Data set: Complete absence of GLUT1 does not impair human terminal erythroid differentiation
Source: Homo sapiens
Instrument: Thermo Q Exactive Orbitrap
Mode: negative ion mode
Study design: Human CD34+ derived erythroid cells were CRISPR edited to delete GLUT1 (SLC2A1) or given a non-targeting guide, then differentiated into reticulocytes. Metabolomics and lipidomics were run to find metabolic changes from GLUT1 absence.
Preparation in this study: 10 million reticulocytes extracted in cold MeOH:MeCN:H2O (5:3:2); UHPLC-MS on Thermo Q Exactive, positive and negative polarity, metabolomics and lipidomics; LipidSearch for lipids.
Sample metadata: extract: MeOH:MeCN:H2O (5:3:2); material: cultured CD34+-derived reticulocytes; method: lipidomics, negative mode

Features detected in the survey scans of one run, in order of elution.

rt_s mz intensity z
46 175.087 2.1e4 -
46 146.081 1.6e4 -
46 347.040 1.3e4 -
46 191.082 2.6e4 -
46 193.109 2.1e4 -
46 162.939 2.0e4 -
46 180.113 2.0e4 -
46 229.144 1.5e4 -
46 301.121 1.5e4 -
46 226.994 1.2e4 -
47 238.156 1.6e4 -
47 223.119 1.5e4 -
47 289.167 1.4e4 -
47 142.086 1.3e4 -
47 239.201 1.2e4 -
47 125.071 7.2e4 -
47 197.129 3.8e4 -
47 250.120 2.5e4 -
47 159.014 1.6e4 -
47 254.151 1.4e4 -
47 344.917 1.3e4 -
47 189.979 1.3e4 -
47 1116.212 1.2e4 -
47 269.176 1.1e4 -
47 153.102 1.2e5 -
47 311.150 2.2e4 -
47 173.092 1.6e4 -
47 287.151 1.4e4 -
47 214.144 1.3e4 -
48 149.071 1.0e5 -
48 177.102 2.7e4 -
48 347.127 2.5e4 -
48 231.125 2.4e4 -
48 216.114 1.7e4 -
48 407.148 1.5e4 -
48 1028.158 1.5e4 -
48 152.034 1.4e4 -
48 241.119 1.4e4 -
48 219.175 1.4e4 -
48 246.101 1.2e4 -
